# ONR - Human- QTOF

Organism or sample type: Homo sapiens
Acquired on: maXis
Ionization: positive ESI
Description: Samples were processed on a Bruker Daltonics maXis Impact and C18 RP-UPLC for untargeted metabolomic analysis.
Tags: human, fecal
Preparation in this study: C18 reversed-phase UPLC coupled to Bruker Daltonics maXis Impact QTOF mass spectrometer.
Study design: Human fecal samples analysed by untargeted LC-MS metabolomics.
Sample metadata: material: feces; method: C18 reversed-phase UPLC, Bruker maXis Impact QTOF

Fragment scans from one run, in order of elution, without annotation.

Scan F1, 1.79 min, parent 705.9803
492.789, 51
602.023, 236
603.028, 64
622.029, 281
623.028, 72
644.010, 999
645.017, 159
705.982, 352

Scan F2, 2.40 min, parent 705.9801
88.076, 54
220.935, 44
582.034, 44
602.022, 193
622.027, 140
644.011, 999
645.010, 148
705.981, 235

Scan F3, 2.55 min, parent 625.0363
477.989, 47
540.006, 119
558.018, 41
622.029, 999
623.031, 173

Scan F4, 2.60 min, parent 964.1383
226.950, 80
343.118, 285
343.216, 54
344.125, 57
644.011, 999
645.019, 180

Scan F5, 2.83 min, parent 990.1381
369.116, 999
370.120, 141
644.011, 217
645.010, 41

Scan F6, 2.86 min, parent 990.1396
369.116, 999
370.118, 174
371.122, 46
644.009, 272

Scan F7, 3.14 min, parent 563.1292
158.997, 181
201.009, 171
219.017, 227
313.059, 190
385.082, 255
403.088, 433
501.158, 211
517.123, 999
518.127, 246
535.129, 187

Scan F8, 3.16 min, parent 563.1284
158.997, 345
201.006, 295
219.019, 215
385.079, 201
403.091, 579
427.091, 241
501.155, 225
517.122, 999
518.128, 182
535.129, 273

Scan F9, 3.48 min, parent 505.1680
181.048, 142
491.139, 52
505.170, 999

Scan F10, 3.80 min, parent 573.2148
181.049, 79
265.106, 53
289.089, 68
331.101, 207
349.112, 385
350.117, 85
351.115, 56
427.164, 110
571.186, 52
573.215, 999

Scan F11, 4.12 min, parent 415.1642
171.032, 44
205.085, 54
209.048, 233
227.059, 684
228.064, 76
245.070, 999
246.073, 106
263.080, 631
264.085, 86
415.161, 74

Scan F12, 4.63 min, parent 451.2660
179.070, 98
191.078, 85
267.159, 113
335.143, 141
430.334, 244
433.252, 126
435.267, 91
449.218, 335
449.249, 294
451.270, 999

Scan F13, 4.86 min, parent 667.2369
440.148, 301
441.146, 125
622.031, 383
623.032, 81
667.234, 999

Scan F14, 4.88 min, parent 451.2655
137.096, 80
151.114, 60
251.128, 67
294.182, 62
301.104, 55
326.103, 55
335.189, 129
433.251, 84
449.247, 463
451.268, 999

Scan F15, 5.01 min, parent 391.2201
97.101, 408
111.082, 402
139.072, 267
157.084, 359
171.099, 346
203.128, 259
231.126, 335
245.139, 273
373.221, 267
389.192, 999

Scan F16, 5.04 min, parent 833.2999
175.037, 165
205.047, 69
386.123, 29
427.266, 207
429.183, 33
453.156, 95
637.224, 35
644.012, 36
831.282, 230
833.298, 999

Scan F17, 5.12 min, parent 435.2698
134.062, 60
179.071, 45
319.154, 95
320.151, 51
417.221, 43
417.262, 50
419.239, 55
419.274, 73
433.225, 183
435.271, 999

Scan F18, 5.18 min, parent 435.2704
251.125, 34
319.151, 140
361.165, 34
377.199, 41
383.203, 36
417.271, 36
418.264, 42
433.223, 157
433.254, 135
435.272, 999

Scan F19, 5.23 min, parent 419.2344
69.070, 51
157.086, 53
167.069, 71
227.127, 119
319.147, 56
352.194, 49
401.226, 60
417.219, 90
417.260, 67
419.240, 999

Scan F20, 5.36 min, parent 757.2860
140.070, 68
159.045, 46
563.225, 259
564.228, 100
757.282, 999

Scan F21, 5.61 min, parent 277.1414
84.960, 39
173.053, 53
181.073, 36
201.046, 999
202.050, 81
219.056, 329

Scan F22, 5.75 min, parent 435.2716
249.144, 31
319.187, 40
320.189, 32
335.182, 53
351.178, 36
432.235, 35
433.216, 72
433.258, 216
435.271, 999

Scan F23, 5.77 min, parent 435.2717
133.098, 36
245.070, 48
319.186, 60
351.178, 42
375.222, 41
432.278, 43
433.218, 70
433.256, 130
433.289, 63
435.272, 999

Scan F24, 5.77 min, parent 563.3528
123.082, 49
421.230, 42
447.272, 58
450.253, 56
505.306, 44
507.329, 73
547.376, 53
560.340, 65
561.337, 487
563.355, 999

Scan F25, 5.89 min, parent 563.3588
159.125, 62
220.938, 84
227.128, 179
249.146, 120
447.273, 154
448.277, 102
505.305, 62
560.331, 133
561.339, 643
563.357, 999

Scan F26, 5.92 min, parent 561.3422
153.092, 171
171.101, 132
307.191, 115
445.259, 203
447.276, 197
503.285, 105
559.315, 418
561.337, 999

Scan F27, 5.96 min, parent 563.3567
227.130, 43
275.125, 59
403.258, 45
445.262, 68
447.276, 52
505.310, 44
560.327, 89
561.298, 161
561.340, 455
563.357, 999

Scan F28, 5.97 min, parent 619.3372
331.955, 84
351.961, 74
393.971, 218
413.976, 139
415.973, 134
455.988, 194
475.994, 213
477.989, 358
540.007, 999
558.016, 319

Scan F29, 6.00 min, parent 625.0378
477.989, 41
540.006, 103
558.018, 35
622.029, 999
623.032, 169

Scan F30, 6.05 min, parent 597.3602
125.095, 65
140.066, 54
147.043, 52
153.092, 49
167.107, 50
379.200, 49
409.183, 58
595.340, 337
597.362, 999

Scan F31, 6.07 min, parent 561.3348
125.096, 246
157.087, 317
171.101, 301
189.113, 370
227.128, 585
245.138, 234
355.212, 289
373.223, 245
559.322, 408
561.337, 999

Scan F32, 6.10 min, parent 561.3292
125.097, 705
157.086, 465
171.103, 503
189.113, 342
213.111, 476
227.128, 785
373.221, 416
387.244, 369
559.321, 579
561.336, 999

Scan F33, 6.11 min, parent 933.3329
177.053, 54
225.114, 60
739.276, 67
929.486, 53
933.331, 999

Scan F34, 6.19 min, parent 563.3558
123.043, 62
356.191, 61
363.211, 94
419.243, 60
421.251, 76
445.261, 66
505.311, 76
560.326, 84
561.341, 582
563.353, 999

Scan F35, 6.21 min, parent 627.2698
213.114, 70
227.129, 112
301.095, 52
439.169, 140
457.169, 44
542.013, 91
624.034, 999
625.035, 229
625.314, 70
627.269, 262

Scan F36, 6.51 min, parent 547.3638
125.096, 90
227.127, 70
331.196, 47
345.239, 44
377.192, 52
431.277, 58
487.313, 48
531.351, 52
545.346, 458
547.361, 999

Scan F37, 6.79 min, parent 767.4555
227.126, 58
437.213, 119
579.358, 107
580.368, 68
747.407, 48
764.412, 80
765.435, 205
767.453, 999

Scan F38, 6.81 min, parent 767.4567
99.077, 57
125.095, 56
227.125, 90
293.191, 57
421.228, 62
437.213, 59
579.348, 141
764.459, 88
765.471, 73
767.456, 999

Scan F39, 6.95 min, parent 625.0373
477.990, 51
540.007, 114
558.018, 34
622.029, 999
623.032, 182

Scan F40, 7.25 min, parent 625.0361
477.989, 42
540.006, 113
558.018, 42
622.029, 999
623.032, 178

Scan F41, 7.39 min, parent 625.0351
477.989, 39
540.006, 114
558.016, 41
622.029, 999
623.031, 175

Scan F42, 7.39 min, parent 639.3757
163.111, 44
165.091, 28
247.203, 26
283.263, 46
365.134, 51
595.336, 30
595.675, 39
637.369, 100
637.695, 43
639.375, 999

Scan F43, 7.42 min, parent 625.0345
477.990, 43
540.007, 110
558.017, 40
622.029, 999
623.031, 167

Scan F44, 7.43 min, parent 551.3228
89.060, 40
133.086, 38
177.113, 47
193.122, 34
199.096, 37
451.236, 66
548.367, 82
549.349, 85
549.647, 71
551.321, 999

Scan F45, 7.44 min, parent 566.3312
133.086, 44
251.081, 38
447.265, 37
451.238, 40
495.257, 69
563.350, 197
564.005, 78
564.353, 81
564.660, 72
566.332, 999

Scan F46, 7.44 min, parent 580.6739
121.066, 102
133.086, 56
177.111, 66
536.984, 67
577.328, 107
577.378, 72
578.360, 85
578.672, 93
579.001, 103
580.671, 999

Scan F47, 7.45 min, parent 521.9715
109.065, 47
133.085, 112
147.116, 45
149.096, 50
194.938, 48
519.311, 101
519.379, 69
519.960, 86
520.301, 128
521.969, 999

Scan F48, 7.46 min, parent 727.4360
89.059, 18
133.085, 18
144.077, 13
165.091, 11
166.090, 13
177.111, 13
247.207, 11
724.431, 14
725.418, 12
727.434, 999

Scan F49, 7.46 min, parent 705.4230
89.060, 16
133.085, 33
166.092, 15
247.204, 16
407.206, 13
644.024, 10
702.391, 15
702.448, 12
703.389, 19
705.421, 999

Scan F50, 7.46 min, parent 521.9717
133.086, 90
229.080, 72
243.112, 71
519.333, 259
519.963, 128
520.316, 75
520.353, 79
521.971, 999

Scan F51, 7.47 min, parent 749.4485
133.088, 30
166.090, 31
291.195, 15
291.228, 18
451.238, 16
683.399, 37
746.425, 24
746.936, 15
747.438, 42
749.447, 999

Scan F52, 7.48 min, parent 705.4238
121.063, 16
133.085, 17
188.104, 10
247.203, 10
495.250, 12
639.376, 17
644.011, 12
702.437, 11
703.435, 37
705.422, 999

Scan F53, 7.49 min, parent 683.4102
102.068, 9
133.084, 10
177.112, 19
247.209, 13
407.204, 11
617.361, 9
624.351, 9
680.390, 12
681.409, 26
683.408, 999

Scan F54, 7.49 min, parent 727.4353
125.095, 25
133.087, 42
175.109, 22
177.115, 40
195.101, 28
227.128, 59
661.404, 20
724.433, 66
725.439, 75
727.435, 999

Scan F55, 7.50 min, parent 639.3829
133.088, 24
167.103, 11
177.108, 18
315.180, 11
363.182, 12
507.273, 12
636.388, 22
636.869, 11
637.374, 16
639.382, 999

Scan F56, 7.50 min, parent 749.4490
121.101, 34
133.087, 57
210.117, 33
359.291, 51
747.401, 55
747.447, 77
749.448, 999

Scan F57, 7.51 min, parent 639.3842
107.082, 22
165.053, 19
188.099, 19
581.350, 27
636.368, 33
636.859, 23
637.380, 52
637.441, 30
639.383, 999

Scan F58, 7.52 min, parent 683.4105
121.064, 44
125.095, 50
147.118, 31
149.094, 33
177.114, 34
617.874, 46
680.385, 50
680.423, 42
681.399, 82
683.409, 999

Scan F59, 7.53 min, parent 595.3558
87.043, 26
194.939, 31
195.115, 26
243.117, 26
317.210, 25
592.354, 40
593.329, 66
593.376, 70
595.355, 999

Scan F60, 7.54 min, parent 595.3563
319.228, 49
409.225, 44
592.850, 46
593.358, 129
593.404, 78
595.356, 999

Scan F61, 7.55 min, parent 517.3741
227.125, 38
245.138, 34
485.290, 34
514.295, 37
515.305, 34
515.370, 120
517.372, 999

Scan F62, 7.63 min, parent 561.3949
227.125, 95
343.188, 47
559.330, 158
561.399, 999

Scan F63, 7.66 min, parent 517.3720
125.095, 58
227.127, 77
481.350, 47
514.356, 56
515.370, 365
517.373, 999

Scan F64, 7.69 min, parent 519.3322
89.061, 52
184.075, 47
333.203, 79
345.234, 82
516.373, 140
517.376, 911
519.332, 999

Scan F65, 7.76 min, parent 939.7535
339.221, 146
345.238, 298
357.232, 294
358.235, 57
375.242, 149
639.487, 999
640.490, 408
641.493, 88

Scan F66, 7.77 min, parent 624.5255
323.256, 274
324.259, 55
477.989, 44
540.006, 117
558.016, 35
622.029, 999

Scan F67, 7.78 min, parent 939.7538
323.259, 45
339.220, 138
340.223, 41
345.240, 215
357.232, 338
358.234, 70
375.245, 200
639.487, 999
640.490, 379
641.492, 103

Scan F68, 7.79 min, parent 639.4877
321.210, 141
339.221, 695
340.225, 177
345.239, 42
357.232, 999
358.236, 154
375.243, 335
376.241, 60
637.375, 46
639.485, 171

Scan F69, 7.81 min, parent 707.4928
121.100, 9
151.116, 11
161.093, 8
227.132, 10
519.323, 9
661.357, 10
704.389, 12
705.395, 22
705.466, 17
707.491, 999

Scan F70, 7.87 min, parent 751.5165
211.096, 27
405.222, 27
437.216, 41
749.435, 90
751.519, 999

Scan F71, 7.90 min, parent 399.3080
95.087, 21
107.087, 21
119.088, 35
311.294, 115
338.210, 22
343.224, 238
344.232, 41
355.219, 40
373.230, 49
399.308, 999

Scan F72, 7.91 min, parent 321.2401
321.239, 999

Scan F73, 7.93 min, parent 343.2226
341.264, 155
343.222, 999

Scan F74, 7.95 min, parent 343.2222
341.270, 172
343.223, 999

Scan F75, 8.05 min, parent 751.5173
125.097, 40
748.428, 68
749.444, 142
751.516, 999

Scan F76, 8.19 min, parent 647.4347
463.348, 52
531.260, 121
532.262, 45
643.999, 58
645.429, 121
647.434, 999

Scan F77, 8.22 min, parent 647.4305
149.064, 55
363.231, 60
531.259, 92
645.420, 115
647.439, 999

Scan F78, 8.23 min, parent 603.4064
133.102, 57
333.163, 54
601.374, 117
603.410, 999

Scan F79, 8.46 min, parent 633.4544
90.975, 27
519.261, 33
630.433, 26
631.373, 39
631.417, 80
633.455, 999

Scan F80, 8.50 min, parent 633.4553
630.430, 48
631.417, 125
633.452, 999

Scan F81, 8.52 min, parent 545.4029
123.042, 16
499.383, 15
545.401, 999

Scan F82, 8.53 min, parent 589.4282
293.140, 57
411.362, 688
412.365, 139
519.258, 51
558.011, 122
586.041, 37
587.375, 48
587.547, 347
589.428, 999

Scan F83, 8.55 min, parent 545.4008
111.080, 32
128.953, 26
383.298, 32
543.336, 24
545.403, 999

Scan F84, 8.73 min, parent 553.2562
419.186, 57
550.630, 999
551.631, 440
553.256, 841

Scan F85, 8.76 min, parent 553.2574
298.350, 62
419.185, 31
550.630, 999
551.631, 440
553.259, 454

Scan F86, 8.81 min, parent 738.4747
123.040, 59
133.088, 61
283.266, 79
735.441, 65
735.523, 146
736.500, 71
736.559, 46
738.476, 999

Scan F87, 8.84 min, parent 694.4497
226.951, 25
691.432, 54
691.502, 117
692.477, 44
694.448, 999

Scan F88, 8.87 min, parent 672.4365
89.062, 29
109.100, 25
253.111, 24
283.255, 25
669.388, 25
672.434, 999

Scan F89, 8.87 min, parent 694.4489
216.926, 69
226.946, 61
691.374, 58
691.494, 445
692.441, 53
692.499, 194
694.450, 999

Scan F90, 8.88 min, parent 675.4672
672.433, 999
672.938, 740
673.438, 358
673.933, 85
675.467, 676

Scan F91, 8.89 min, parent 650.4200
89.062, 28
283.258, 36
647.470, 234
648.408, 27
648.470, 116
650.420, 999

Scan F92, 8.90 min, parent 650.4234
89.061, 23
90.976, 40
95.047, 22
283.264, 25
311.294, 22
337.209, 24
647.471, 241
648.411, 26
648.476, 69
650.423, 999

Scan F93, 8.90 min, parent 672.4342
283.266, 55
345.198, 42
427.361, 42
669.433, 46
672.433, 999

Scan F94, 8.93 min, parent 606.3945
128.949, 18
133.086, 24
237.111, 19
282.279, 25
283.260, 37
603.442, 269
604.390, 22
604.444, 177
606.395, 999

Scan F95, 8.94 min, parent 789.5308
445.268, 48
787.517, 208
789.530, 999

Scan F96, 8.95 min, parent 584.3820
123.041, 41
181.080, 28
237.108, 34
255.226, 25
323.136, 30
558.016, 51
567.284, 26
581.377, 29
582.394, 28
584.381, 999

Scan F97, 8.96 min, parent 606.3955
109.102, 42
123.040, 33
211.095, 45
226.951, 32
283.264, 55
305.179, 32
361.242, 30
603.445, 243
604.454, 70
606.396, 999

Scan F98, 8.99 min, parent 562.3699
282.281, 233
310.311, 234
311.311, 36
327.338, 77
559.129, 87
559.419, 258
560.131, 67
560.421, 76
560.515, 34
562.369, 999

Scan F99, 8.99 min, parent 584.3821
261.150, 37
558.017, 170
581.317, 46
581.371, 49
584.379, 999

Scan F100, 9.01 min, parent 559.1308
128.954, 67
133.101, 40
224.064, 47
285.012, 36
287.012, 51
357.069, 102
358.071, 44
411.243, 59
559.130, 999
